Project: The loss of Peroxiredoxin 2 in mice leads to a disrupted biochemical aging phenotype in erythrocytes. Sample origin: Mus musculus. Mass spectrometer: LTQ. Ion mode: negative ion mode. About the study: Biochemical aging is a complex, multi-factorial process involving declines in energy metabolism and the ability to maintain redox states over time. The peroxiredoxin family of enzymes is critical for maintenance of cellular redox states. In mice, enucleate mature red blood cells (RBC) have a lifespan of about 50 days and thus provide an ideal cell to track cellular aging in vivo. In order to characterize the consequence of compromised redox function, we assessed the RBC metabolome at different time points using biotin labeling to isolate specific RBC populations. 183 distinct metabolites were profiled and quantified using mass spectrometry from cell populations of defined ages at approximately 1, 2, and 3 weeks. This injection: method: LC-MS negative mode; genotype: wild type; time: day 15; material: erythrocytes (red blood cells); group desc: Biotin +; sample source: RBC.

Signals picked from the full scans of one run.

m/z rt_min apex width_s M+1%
373.4 6.58 1.3e3 3 -
454.1 6.58 1.2e3 2 -
332.6 6.59 1.3e3 4 -
468.4 6.59 1.1e3 4 -
417.3 6.59 9.7e2 3 -
380.9 6.60 1.2e3 5 -
296.4 6.60 1.1e3 2 -
365.2 6.61 1.8e3 2 40
379.9 6.61 1.3e3 8 -
251.5 6.61 2.3e3 5 -
328.5 6.61 1.7e3 3 -
322.9 6.61 1.1e3 5 -
222.5 6.63 2.6e3 8 -
350.1 6.63 1.5e3 5 -
379.1 6.63 1.0e3 2 -
268.4 6.63 1.0e3 6 -
363.5 6.64 1.9e3 4 -
302.6 6.64 1.0e3 9 -
204.1 6.64 1.4e3 4 -
372.2 6.64 1.0e3 3 -
314.3 6.65 1.9e3 2 -
217.0 6.66 2.3e3 7 -
274.1 6.67 1.6e3 8 -
266.3 6.67 1.0e3 5 -
432.8 6.67 1.0e3 2 -
267.3 6.69 9.7e2 8 -
287.6 6.70 1.9e3 6 -
236.3 6.70 9.9e2 6 -
315.1 6.71 1.1e3 3 -
328.8 6.74 1.0e3 4 -
363.5 6.74 1.5e3 4 -
288.0 6.74 1.1e3 4 -
258.3 6.77 1.2e3 8 -
373.3 6.78 1.2e3 4 -
236.4 6.78 1.0e3 2 -
374.2 6.79 1.1e3 3 -
274.8 6.80 1.6e3 6 -
314.8 6.80 1.4e3 7 -
352.2 6.80 1.0e3 3 -
363.1 6.81 1.1e3 10 -
378.7 6.83 1.3e3 2 -
303.2 6.83 1.0e3 2 30
263.3 6.83 1.0e3 6 -
313.1 6.84 1.1e3 10 -
328.8 6.84 1.4e3 5 -
266.9 6.84 1.2e3 7 -
268.5 6.85 1.1e3 2 -
373.2 6.85 1.1e3 3 -
314.4 6.87 1.3e3 4 -
333.6 6.87 1.2e3 7 -
274.7 6.88 1.5e3 4 -
315.8 6.88 1.4e3 5 -
222.5 6.89 3.3e3 3 -
372.8 6.90 1.1e3 24 -
282.4 6.91 1.4e3 10 -
222.2 6.95 2.0e3 7 -
350.4 6.95 1.1e3 7 -
287.2 6.96 1.8e3 15 -
156.1 6.97 1.7e3 8 -
311.3 6.97 1.0e3 3 -
351.1 6.99 1.7e3 7 -
329.1 6.99 1.0e3 17 -
258.4 7.01 1.3e3 6 -
315.3 7.01 1.3e3 3 -
274.3 7.01 1.2e3 7 -
250.4 7.02 1.2e3 5 -
311.2 7.03 1.0e3 5 -
363.2 7.04 1.1e3 4 -
266.4 7.04 1.1e3 4 -
315.9 7.05 1.8e3 6 -
270.3 7.05 1.1e3 10 -
244.2 7.06 1.5e3 9 -
226.2 7.06 1.1e3 6 -
372.6 7.06 1.0e3 16 -
329.8 7.06 1.0e3 5 -
267.2 7.06 1.2e3 6 -
268.5 7.08 1.0e3 3 -
314.8 7.10 9.8e2 6 -
363.2 7.11 1.2e3 3 -
315.5 7.12 1.2e3 8 -
226.3 7.13 1.2e3 6 -
330.6 7.13 1.1e3 4 -
294.7 7.14 1.1e3 8 -
350.2 7.14 9.8e2 2 -
212.2 7.16 2.2e3 22 -
246.9 7.20 1.6e3 4 -
272.4 7.20 1.0e3 2 -
224.1 7.20 9.8e2 5 -
282.3 7.20 1.2e3 8 -
285.3 7.23 1.1e3 16 -
316.1 7.24 1.4e3 2 -
328.8 7.25 1.1e3 6 -
278.2 7.27 1.0e3 4 -
315.0 7.29 1.1e3 11 -
244.3 7.34 1.3e3 8 -
372.6 7.34 1.1e3 9 -
174.2 7.37 1.3e3 4 -
236.7 7.39 1.3e3 4 -
272.7 7.42 1.0e3 2 -
206.2 7.46 1.0e3 9 -
